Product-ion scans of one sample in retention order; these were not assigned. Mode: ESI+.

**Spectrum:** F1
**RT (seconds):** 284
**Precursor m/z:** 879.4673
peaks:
'303.174','2';
'329.152','1';
'357.285','1';
'373.271','2';
'451.172','2';
'464.218','1';
'469.211','1';
'481.042','1';
'560.264','1';
'585.266','1';
'589.306','4';
'613.296','1';
'631.313','31';
'632.316','7';
'633.325','2';
'634.321','1';
'754.387','2';
'755.324','1';
'755.399','4';
'756.401','5';
'877.448','3';
'879.469','100'

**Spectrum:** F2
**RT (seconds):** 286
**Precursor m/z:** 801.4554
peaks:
'146.089','5';
'148.110','6';
'180.100','19';
'209.129','23';
'291.178','6';
'292.169','5';
'303.170','81';
'304.176','21';
'374.211','22';
'387.214','17';
'439.217','4';
'497.277','6';
'499.291','34';
'500.297','9';
'511.293','100';
'512.296','26';
'513.297','14';
'593.335','4';
'629.269','5';
'676.294','7';
'676.361','9';
'801.452','5'

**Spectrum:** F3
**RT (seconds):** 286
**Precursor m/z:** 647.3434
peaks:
'166.087','4';
'180.101','12';
'335.135','5';
'379.164','4';
'381.183','9';
'397.175','39';
'398.185','17';
'399.193','39';
'400.195','11';
'462.244','5';
'496.220','5';
'504.246','7';
'505.248','5';
'521.203','4';
'522.196','7';
'522.260','100';
'523.266','41';
'524.275','16';
'525.268','12';
'644.016','5';
'645.277','13';
'647.343','14'

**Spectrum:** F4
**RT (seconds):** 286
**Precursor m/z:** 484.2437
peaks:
'135.117','4';
'142.942','5';
'143.085','5';
'156.073','5';
'162.110','5';
'163.118','5';
'171.117','5';
'180.100','6';
'227.180','6';
'289.157','10';
'299.134','4';
'337.246','4';
'343.156','5';
'345.145','22';
'353.265','4';
'357.138','5';
'359.159','100';
'360.163','31';
'361.172','7';
'445.227','4';
'470.295','4';
'482.361','7'

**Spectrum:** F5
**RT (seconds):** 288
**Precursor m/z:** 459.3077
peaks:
'121.094','3';
'173.130','3';
'190.096','4';
'292.115','4';
'301.154','3';
'337.062','4';
'337.128','3';
'364.174','3';
'398.267','3';
'429.280','3';
'440.304','3';
'457.214','4';
'457.298','22';
'459.308','100'

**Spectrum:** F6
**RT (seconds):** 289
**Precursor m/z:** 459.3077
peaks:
'79.054','4';
'130.066','6';
'159.117','7';
'186.137','5';
'213.166','5';
'283.206','5';
'289.129','5';
'325.151','5';
'347.118','4';
'348.088','4';
'355.257','5';
'417.214','4';
'439.295','7';
'457.300','11';
'459.307','100'

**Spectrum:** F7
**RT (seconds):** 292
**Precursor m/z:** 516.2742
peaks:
'103.039','5';
'142.938','3';
'162.111','100';
'163.114','6';
'313.157','11';
'355.169','7';
'457.198','11';
'458.203','3'

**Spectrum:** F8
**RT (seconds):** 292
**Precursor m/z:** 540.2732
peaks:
'102.089','9';
'103.036','7';
'119.081','16';
'138.089','8';
'148.056','7';
'162.112','100';
'167.087','7';
'336.247','9';
'415.222','10';
'425.178','10';
'443.183','12';
'445.225','22';
'461.189','7';
'462.201','9';
'463.237','14';
'463.740','8';
'474.242','8';
'481.199','14';
'481.243','20';
'483.207','7';
'538.263','9';
'538.377','9'

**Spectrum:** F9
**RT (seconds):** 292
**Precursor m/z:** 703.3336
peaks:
'295.111','21';
'295.150','18';
'300.159','16';
'335.231','13';
'353.246','44';
'354.247','14';
'371.257','28';
'372.259','12';
'381.143','10';
'389.269','10';
'453.157','14';
'454.175','20';
'455.180','10';
'463.248','17';
'507.241','24';
'520.246','13';
'578.249','100';
'579.250','41';
'580.266','36';
'581.271','10';
'648.874','15';
'703.332','35'

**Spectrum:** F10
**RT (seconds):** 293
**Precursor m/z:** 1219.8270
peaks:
'335.237','2';
'353.247','16';
'354.250','4';
'371.258','7';
'372.261','2';
'389.268','41';
'390.272','10';
'407.279','7';
'795.543','8';
'796.546','5';
'811.538','2';
'813.553','100';
'814.556','56';
'815.560','16';
'816.564','3'

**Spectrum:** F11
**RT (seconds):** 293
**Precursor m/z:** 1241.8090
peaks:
'424.306','7';
'425.309','5';
'427.245','3';
'429.261','23';
'430.265','6';
'447.272','5';
'629.388','5';
'629.890','4';
'813.553','2';
'814.557','4';
'831.582','3';
'832.526','7';
'833.028','8';
'833.526','8';
'834.525','2';
'835.535','100';
'836.539','52';
'837.541','13';
'838.543','3'

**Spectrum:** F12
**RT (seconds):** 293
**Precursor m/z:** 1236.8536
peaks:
'389.269','4';
'407.279','3';
'424.306','32';
'425.309','8';
'427.246','4';
'429.261','23';
'430.264','4';
'447.272','5';
'629.389','9';
'629.890','6';
'630.393','3';
'813.553','15';
'814.557','8';
'830.579','15';
'831.583','8';
'832.526','12';
'833.027','12';
'833.525','11';
'834.523','3';
'835.535','100';
'836.538','33';
'837.542','3'

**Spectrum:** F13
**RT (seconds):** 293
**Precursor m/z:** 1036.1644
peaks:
'389.269','5';
'429.264','4';
'628.382','26';
'628.884','21';
'629.302','3';
'629.389','91';
'629.891','62';
'630.393','26';
'630.893','9';
'631.390','4';
'638.392','3';
'813.553','3';
'831.518','9';
'832.017','12';
'832.527','95';
'833.028','100';
'833.530','53';
'834.030','21';
'834.528','7';
'835.027','3';
'835.533','21';
'836.541','8'

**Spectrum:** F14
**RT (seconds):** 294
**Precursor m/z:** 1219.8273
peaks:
'335.236','2';
'353.247','15';
'354.250','4';
'371.257','8';
'372.261','2';
'389.268','44';
'390.271','11';
'407.279','65';
'408.282','16';
'409.285','3';
'795.541','8';
'796.545','4';
'811.537','3';
'813.552','100';
'814.556','51';
'815.559','14';
'816.561','3'

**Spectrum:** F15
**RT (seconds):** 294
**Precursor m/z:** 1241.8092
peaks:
'407.279','3';
'424.306','6';
'425.309','3';
'427.246','5';
'429.261','46';
'430.264','12';
'431.267','2';
'447.271','4';
'628.883','3';
'629.389','11';
'629.890','9';
'630.392','4';
'814.557','3';
'831.583','2';
'832.524','4';
'833.026','4';
'833.521','11';
'834.521','5';
'835.534','100';
'836.538','51';
'837.540','14';
'838.544','2'

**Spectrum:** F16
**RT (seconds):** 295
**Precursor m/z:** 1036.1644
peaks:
'407.282','4';
'628.380','28';
'628.882','22';
'629.387','100';
'629.889','71';
'630.391','27';
'630.893','8';
'631.310','2';
'631.385','4';
'631.895','3';
'813.546','3';
'831.519','6';
'832.022','8';
'832.523','39';
'833.027','37';
'833.532','16';
'834.029','11';
'834.532','2';
'835.530','4';
'836.534','2';
'857.517','3'

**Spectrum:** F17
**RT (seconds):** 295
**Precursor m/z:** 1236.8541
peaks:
'407.279','12';
'424.306','29';
'425.309','8';
'427.245','8';
'429.261','51';
'430.264','9';
'447.273','4';
'628.380','6';
'629.388','22';
'629.890','16';
'630.391','6';
'813.554','12';
'814.556','6';
'830.579','10';
'831.582','6';
'832.526','5';
'833.028','5';
'833.521','17';
'834.522','6';
'835.534','100';
'836.539','34';
'837.543','4'

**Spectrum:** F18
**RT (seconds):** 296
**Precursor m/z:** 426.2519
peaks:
'227.143','7';
'243.138','5';
'245.152','11';
'253.159','9';
'271.169','13';
'307.240','10';
'317.227','8';
'335.236','38';
'336.239','8';
'353.246','100';
'354.250','25';
'371.257','43';
'372.261','10';
'389.267','21';
'390.229','7';
'399.236','10';
'399.737','5';
'408.240','12';
'408.742','7';
'409.207','7';
'417.247','10';
'426.254','6'

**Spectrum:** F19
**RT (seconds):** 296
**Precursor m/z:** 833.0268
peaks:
'389.268','4';
'407.279','13';
'408.281','4';
'424.305','9';
'425.307','3';
'427.244','15';
'428.249','4';
'429.261','100';
'430.264','21';
'431.266','3';
'447.272','6';
'628.381','4';
'628.883','2';
'629.389','12';
'629.890','8';
'630.391','4'

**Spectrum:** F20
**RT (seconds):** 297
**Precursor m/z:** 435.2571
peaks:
'109.097','20';
'112.992','18';
'123.054','39';
'127.111','21';
'141.063','100';
'178.082','20';
'180.101','23';
'271.210','23';
'279.231','20';
'293.221','20';
'309.127','24';
'353.247','45';
'354.243','18';
'355.258','25';
'365.171','18';
'369.243','20';
'383.197','31';
'408.752','20';
'419.299','25';
'420.308','32';
'432.260','30';
'433.238','29'

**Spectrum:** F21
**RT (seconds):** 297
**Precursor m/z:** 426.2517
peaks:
'197.133','6';
'227.143','7';
'231.176','5';
'243.138','11';
'245.153','16';
'253.156','5';
'254.160','5';
'271.169','10';
'285.184','7';
'307.241','11';
'317.225','10';
'335.237','36';
'336.238','10';
'353.247','100';
'354.248','27';
'371.256','38';
'372.259','11';
'389.268','18';
'390.729','5';
'399.237','6';
'408.240','5';
'409.201','6'

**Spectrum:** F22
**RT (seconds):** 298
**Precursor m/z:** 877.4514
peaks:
'353.246','4';
'357.279','15';
'358.282','5';
'371.260','3';
'389.268','5';
'395.189','2';
'407.276','9';
'408.278','2';
'429.265','9';
'453.235','2';
'469.704','2';
'471.227','2';
'473.321','4';
'629.298','19';
'630.302','7';
'631.309','7';
'750.350','4';
'752.368','4';
'753.369','11';
'754.373','5';
'875.431','3';
'877.450','100'

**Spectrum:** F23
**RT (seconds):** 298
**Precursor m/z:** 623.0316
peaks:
'89.057','7';
'299.139','5';
'329.961','4';
'331.955','6';
'351.960','9';
'353.952','6';
'393.970','18';
'413.975','13';
'415.972','12';
'455.986','18';
'457.985','4';
'475.994','16';
'477.988','36';
'478.986','6';
'495.225','7';
'540.004','87';
'541.006','10';
'558.017','33';
'588.292','4';
'602.023','4';
'623.032','100'

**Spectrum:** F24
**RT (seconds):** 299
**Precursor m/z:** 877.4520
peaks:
'199.123','5';
'215.133','3';
'303.182','7';
'357.277','10';
'358.281','3';
'389.270','5';
'417.179','6';
'456.254','3';
'473.327','4';
'588.285','4';
'592.245','4';
'622.036','3';
'629.306','27';
'630.302','22';
'631.325','7';
'672.838','3';
'752.364','5';
'753.367','9';
'754.365','5';
'755.389','5';
'875.428','7';
'877.451','100'

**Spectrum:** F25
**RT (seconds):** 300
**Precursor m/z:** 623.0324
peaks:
'124.078','5';
'291.937','5';
'299.138','11';
'331.952','8';
'353.954','6';
'393.969','17';
'413.976','9';
'415.970','12';
'455.988','22';
'457.982','8';
'464.217','6';
'465.227','6';
'475.991','18';
'477.988','43';
'494.227','8';
'495.231','10';
'540.006','100';
'541.008','12';
'558.017','31';
'588.292','9';
'589.294','5';
'623.033','99'

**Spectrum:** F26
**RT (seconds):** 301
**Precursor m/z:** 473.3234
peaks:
'93.067','3';
'95.086','3';
'105.068','3';
'109.097','4';
'119.086','3';
'147.117','3';
'166.085','4';
'173.131','3';
'193.085','3';
'201.120','2';
'252.124','3';
'254.159','2';
'301.147','3';
'313.122','3';
'429.258','11';
'430.253','4';
'447.272','2';
'470.292','3';
'470.330','6';
'471.264','3';
'471.312','18';
'473.325','100'

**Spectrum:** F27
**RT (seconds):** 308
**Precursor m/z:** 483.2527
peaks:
'60.077','4';
'133.101','5';
'162.111','100';
'163.116','15';
'199.144','4';
'231.173','4';
'252.100','4';
'347.138','4';
'347.171','4';
'421.210','4';
'467.203','4';
'469.291','4';
'474.286','4'

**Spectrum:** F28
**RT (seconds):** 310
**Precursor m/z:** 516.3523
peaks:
'95.084','9';
'121.097','5';
'142.937','23';
'143.088','6';
'185.130','6';
'220.119','40';
'221.124','6';
'255.211','6';
'335.234','7';
'379.198','8';
'417.227','6';
'437.304','6';
'445.220','12';
'446.234','6';
'447.237','8';
'451.242','14';
'461.273','10';
'463.242','6';
'479.283','8';
'513.306','7';
'514.404','6';
'516.356','100'

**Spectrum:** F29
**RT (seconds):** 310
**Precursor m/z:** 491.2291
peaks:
'95.045','3';
'109.099','3';
'135.116','3';
'193.084','3';
'333.219','3';
'415.208','4';
'427.219','5';
'429.223','3';
'429.261','9';
'430.263','7';
'433.236','3';
'437.219','3';
'445.225','100';
'445.721','2';
'446.228','23';
'446.727','3';
'447.238','3';
'448.230','3';
'452.246','4';
'463.236','99';
'464.239','31';
'465.246','6'

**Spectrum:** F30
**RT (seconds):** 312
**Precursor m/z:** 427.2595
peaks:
'213.163','3';
'245.152','5';
'319.240','2';
'337.252','4';
'355.262','100';
'356.265','25';
'357.269','4';
'373.273','12';
'374.275','4'

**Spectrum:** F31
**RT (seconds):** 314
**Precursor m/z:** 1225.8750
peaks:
'355.262','9';
'356.264','2';
'373.273','47';
'374.276','10';
'391.285','6';
'392.283','2';
'781.563','3';
'799.576','12';
'800.576','6';
'817.583','100';
'818.587','50';
'819.590','14';
'820.595','3'

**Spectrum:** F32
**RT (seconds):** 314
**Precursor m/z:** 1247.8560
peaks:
'373.274','4';
'426.320','6';
'427.322','4';
'429.258','2';
'431.276','23';
'432.283','5';
'817.583','8';
'818.589','11';
'819.589','4';
'834.609','2';
'835.615','7';
'837.550','3';
'839.565','100';
'840.569','57';
'841.572','14';
'842.575','3';
'855.528','3'

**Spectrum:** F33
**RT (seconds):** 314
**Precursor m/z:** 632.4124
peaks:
'337.248','4';
'355.262','100';
'356.265','26';
'357.271','3';
'373.273','38';
'374.274','11';
'391.283','3';
'410.255','4';
'419.262','6';
'428.266','5';
'428.769','5';
'431.279','7';
'437.269','6';
'447.242','9';
'463.234','2';
'465.253','11';
'466.251','5';
'605.391','2';
'614.399','2';
'623.404','3';
'623.905','3';
'632.407','5'

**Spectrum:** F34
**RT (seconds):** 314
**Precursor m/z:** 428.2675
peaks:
'199.147','2';
'213.162','3';
'245.151','4';
'247.169','2';
'337.251','3';
'355.262','100';
'356.266','25';
'357.267','3';
'373.274','11';
'374.276','2';
'411.220','2'

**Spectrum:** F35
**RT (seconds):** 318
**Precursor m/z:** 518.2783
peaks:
'135.113','2';
'148.057','2';
'180.099','4';
'267.090','2';
'395.226','36';
'396.227','11';
'413.235','84';
'414.239','18';
'415.235','3';
'431.247','88';
'432.250','27';
'433.249','4';
'435.235','2';
'449.256','100';
'450.259','25';
'451.267','3';
'459.240','3';
'467.268','11';
'477.256','5';
'485.268','3'

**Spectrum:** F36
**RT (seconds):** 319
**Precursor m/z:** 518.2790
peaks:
'123.117','3';
'148.058','4';
'166.085','4';
'395.225','34';
'396.225','8';
'413.235','87';
'414.241','28';
'415.243','5';
'431.247','79';
'432.248','31';
'433.252','4';
'449.258','100';
'450.262','36';
'451.261','12';
'453.242','4';
'459.237','4';
'467.265','22';
'468.270','8';
'469.267','3';
'477.244','4';
'515.365','3';
'516.328','4'

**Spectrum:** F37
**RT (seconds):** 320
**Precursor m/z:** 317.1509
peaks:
'112.990','4';
'120.079','3';
'124.076','9';
'134.094','5';
'135.113','3';
'138.089','5';
'161.136','4';
'162.085','6';
'180.101','100';
'181.106','16';
'196.060','3';
'204.032','14';
'205.041','3';
'206.051','7';
'222.043','14';
'224.059','6';
'240.052','15';
'242.070','13';
'243.075','4';
'269.103','3';
'303.169','6';
'315.158','3'

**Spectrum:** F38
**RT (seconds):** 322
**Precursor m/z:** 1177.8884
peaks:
'339.268','4';
'357.278','100';
'358.282','28';
'359.285','4';
'375.289','32';
'376.293','9';
'749.573','5';
'750.576','3';
'767.581','3'

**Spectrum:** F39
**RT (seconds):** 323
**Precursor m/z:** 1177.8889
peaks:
'339.266','4';
'357.278','100';
'358.282','26';
'359.284','4';
'375.288','32';
'376.292','8';
'749.570','5';
'750.574','3';
'767.583','4'

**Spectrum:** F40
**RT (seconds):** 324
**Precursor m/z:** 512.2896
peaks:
'124.074','4';
'180.100','84';
'181.106','8';
'259.178','5';
'303.169','100';
'304.174','18';
'316.143','81';
'317.151','6';
'329.116','45';
'330.124','6';
'347.127','70';
'348.130','14';
'349.139','4';
'357.279','7';
'365.138','66';
'366.142','19';
'367.142','5';
'415.282','4';
'431.248','5';
'449.254','7';
'467.270','21';
'468.275','7'

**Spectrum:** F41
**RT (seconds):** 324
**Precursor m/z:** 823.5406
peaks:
'303.168','8';
'357.277','20';
'390.273','7';
'404.658','5';
'413.237','23';
'429.264','15';
'430.266','14';
'431.244','40';
'432.250','8';
'449.257','51';
'450.260','12';
'467.268','82';
'468.273','27';
'469.279','5';
'631.296','5';
'787.520','5';
'788.541','5';
'805.527','18';
'806.531','10';
'820.454','5';
'820.520','6';
'823.541','100'

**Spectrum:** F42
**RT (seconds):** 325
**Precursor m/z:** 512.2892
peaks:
'124.075','5';
'166.088','5';
'180.101','66';
'181.102','9';
'303.170','100';
'304.170','15';
'316.142','65';
'317.148','5';
'329.117','42';
'347.125','68';
'348.128','9';
'365.137','51';
'366.140','11';
'367.140','6';
'395.225','5';
'431.245','5';
'445.236','6';
'449.251','12';
'450.260','6';
'463.241','7';
'467.271','34';
'468.276','6'

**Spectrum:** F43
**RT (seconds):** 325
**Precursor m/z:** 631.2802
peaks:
'124.081','11';
'133.085','9';
'329.116','40';
'330.123','8';
'341.130','8';
'344.122','9';
'347.128','53';
'349.141','9';
'357.278','56';
'365.138','67';
'366.140','8';
'367.145','10';
'377.135','8';
'413.231','10';
'431.244','30';
'449.252','19';
'450.263','7';
'452.187','22';
'467.270','8';
'506.191','11';
'508.210','33';
'631.281','100'

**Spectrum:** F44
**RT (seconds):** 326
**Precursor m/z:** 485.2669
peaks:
'95.087','2';
'109.101','3';
'161.132','2';
'162.111','100';
'163.115','15';
'180.104','3';
'187.146','3';
'278.156','4';
'323.148','2';
'324.164','6';
'325.157','2';
'326.168','2';
'342.168','2';
'343.178','2';
'426.195','15';
'427.196','4';
'437.262','4'

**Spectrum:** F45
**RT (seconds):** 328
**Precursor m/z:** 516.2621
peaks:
'241.191','2';
'365.322','3';
'413.241','2';
'429.231','28';
'430.235','9';
'431.250','5';
'432.254','2';
'447.242','34';
'448.243','11';
'449.256','4';
'463.288','5';
'465.251','100';
'466.254','25';
'467.264','6';
'493.246','5'

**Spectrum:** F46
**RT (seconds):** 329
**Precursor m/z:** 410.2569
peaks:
'135.117','8';
'145.100','8';
'147.115','8';
'159.118','6';
'161.130','9';
'173.131','9';
'193.120','6';
'207.138','8';
'213.163','7';
'227.181','6';
'241.192','6';
'247.168','12';
'319.238','9';
'327.265','6';
'337.250','30';
'355.261','100';
'356.268','23';
'357.272','10';
'373.270','7';
'374.275','6';
'391.284','36';
'392.291','14'

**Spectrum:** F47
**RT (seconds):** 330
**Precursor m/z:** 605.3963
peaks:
'133.099','4';
'181.123','4';
'197.152','2';
'337.251','11';
'338.254','5';
'355.261','39';
'356.266','17';
'373.274','22';
'374.277','10';
'389.277','5';
'391.284','100';
'392.288','24';
'393.288','5';
'410.756','2';
'413.266','9';
'414.273','3';
'429.235','7';
'430.240','3';
'447.248','5';
'465.251','12';
'466.251','7';
'602.371','3'

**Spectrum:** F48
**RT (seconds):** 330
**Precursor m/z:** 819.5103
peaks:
'355.262','2';
'391.282','5';
'413.263','3';
'414.270','2';
'429.256','9';
'430.241','2';
'431.234','2';
'431.274','4';
'432.282','2';
'435.243','2';
'447.241','11';
'448.252','5';
'449.244','2';
'465.252','29';
'466.257','8';
'615.358','2';
'615.871','3';
'616.859','2';
'624.365','6';
'624.869','3';
'625.372','2';
'819.509','100'

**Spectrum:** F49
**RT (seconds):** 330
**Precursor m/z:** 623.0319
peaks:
'331.953','7';
'351.958','5';
'393.972','13';
'413.976','9';
'415.971','10';
'455.987','8';
'457.977','4';
'475.993','12';
'477.989','27';
'540.005','83';
'541.004','12';
'558.015','30';
'623.032','100'

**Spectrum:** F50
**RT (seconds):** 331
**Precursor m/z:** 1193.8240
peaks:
'391.283','11';
'392.289','5';
'413.266','100';
'414.270','25';
'415.272','4';
'803.544','7';
'804.544','4';
'819.512','5';
'820.507','3'

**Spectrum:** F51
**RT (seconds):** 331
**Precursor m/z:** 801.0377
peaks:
'391.283','15';
'392.286','4';
'413.265','100';
'414.269','20';
'415.272','3'

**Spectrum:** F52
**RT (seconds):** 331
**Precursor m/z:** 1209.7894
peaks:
'391.282','2';
'413.264','3';
'414.268','2';
'819.510','100';
'820.014','5';
'820.515','47';
'821.511','18';
'822.522','5';
'823.510','3';
'825.524','7';
'1209.786','4'

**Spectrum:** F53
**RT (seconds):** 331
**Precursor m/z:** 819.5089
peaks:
'355.262','2';
'391.198','1';
'391.284','3';
'413.267','3';
'429.231','11';
'430.241','3';
'431.286','2';
'435.246','3';
'447.239','12';
'448.248','3';
'465.252','27';
'466.258','9';
'467.251','2';
'533.190','2';
'597.853','1';
'606.357','1';
'615.554','1';
'615.863','1';
'624.367','3';
'624.866','1';
'625.364','1';
'819.509','100'

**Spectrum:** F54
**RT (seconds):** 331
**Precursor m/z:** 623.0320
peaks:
'331.954','6';
'351.965','5';
'393.970','10';
'413.977','9';
'415.971','7';
'455.987','12';
'457.975','4';
'465.253','5';
'475.993','12';
'477.989','26';
'540.005','74';
'541.008','8';
'558.018','23';
'623.032','100'

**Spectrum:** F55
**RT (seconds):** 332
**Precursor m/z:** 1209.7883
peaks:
'391.287','3';
'817.479','3';
'819.508','100';
'819.990','4';
'820.516','55';
'821.520','18';
'822.505','5';
'825.526','6';
'826.570','2';
'1209.784','3'

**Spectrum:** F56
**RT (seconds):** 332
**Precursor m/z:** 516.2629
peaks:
'107.085','2';
'124.080','2';
'131.083','3';
'255.214','3';
'355.202','2';
'365.319','5';
'429.231','41';
'430.236','7';
'447.242','44';
'448.246','13';
'463.287','7';
'464.287','4';
'465.250','100';
'466.255','27';
'467.261','4';
'481.289','2';
'513.316','2';
'513.349','4'

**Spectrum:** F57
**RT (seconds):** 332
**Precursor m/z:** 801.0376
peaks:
'355.265','4';
'391.284','13';
'392.290','3';
'409.233','3';
'413.265','100';
'414.267','19'

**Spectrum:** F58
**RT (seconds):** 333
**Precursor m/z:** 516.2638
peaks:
'95.085','3';
'175.082','3';
'223.164','2';
'333.153','2';
'365.318','4';
'411.219','3';
'413.239','3';
'429.231','46';
'430.230','13';
'431.246','5';
'447.241','54';
'448.244','19';
'449.248','7';
'463.282','9';
'465.252','100';
'466.256','20';
'467.260','9';
'493.246','3';
'514.324','3'

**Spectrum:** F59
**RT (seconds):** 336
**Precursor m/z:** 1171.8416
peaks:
'355.263','6';
'373.273','23';
'374.276','5';
'391.284','100';
'392.288','25';
'393.289','4';
'781.561','29';
'782.566','14';
'783.568','4'

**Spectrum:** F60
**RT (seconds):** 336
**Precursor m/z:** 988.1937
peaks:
'355.263','6';
'373.273','23';
'374.277','4';
'391.284','100';
'392.287','22';
'393.289','5';
'408.311','7';
'413.266','47';
'414.270','14';
'597.415','41';
'597.917','30';
'598.417','13';
'598.924','4';
'781.562','30';
'782.566','15';
'783.571','6';
'792.547','5';
'793.051','6';
'803.545','55';
'804.550','29';
'805.556','9';
'806.557','4'

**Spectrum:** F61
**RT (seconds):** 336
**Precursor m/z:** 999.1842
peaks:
'373.272','7';
'391.285','16';
'408.309','5';
'413.266','22';
'597.404','5';
'608.405','100';
'608.906','83';
'609.409','34';
'609.909','11';
'614.402','20';
'614.904','14';
'615.407','9';
'792.542','4';
'793.039','6';
'800.535','26';
'801.037','33';
'801.541','23';
'802.041','14';
'802.546','7';
'803.544','15';
'804.039','4';
'804.546','7'

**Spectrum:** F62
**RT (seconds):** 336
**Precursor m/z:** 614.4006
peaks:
'225.140','6';
'337.254','7';
'355.264','61';
'356.264','19';
'357.280','7';
'373.272','100';
'374.276','30';
'391.283','19';
'392.246','9';
'392.282','12';
'392.745','7';
'401.248','10';
'401.757','9';
'410.258','28';
'410.759','18';
'413.270','20';
'414.272','7';
'429.240','7';
'447.239','36';
'465.249','8';
'596.390','6';
'614.401','9'

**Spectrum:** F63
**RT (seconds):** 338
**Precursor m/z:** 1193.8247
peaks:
'391.283','2';
'413.266','92';
'414.270','24';
'415.281','40';
'416.285','10';
'431.277','3';
'605.398','3';
'608.407','16';
'608.908','13';
'609.408','6';
'792.538','2';
'800.537','27';
'801.038','30';
'801.541','25';
'802.044','13';
'802.543','7';
'803.545','100';
'804.043','3';
'804.549','50';
'805.559','48';
'806.562','18';
'807.567','4'

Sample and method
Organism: Homo sapiens
Mass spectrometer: maXis
Preparation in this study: Fecal extracts analysed by C18 reversed-phase UHPLC coupled to a high-resolution Q-Exactive mass spectrometer.
This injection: material: feces; clinical group: ulcerative colitis
Dataset: IBD Severity Part 2 Human Samples
Keywords: Human, IBD, Fecal, Serum
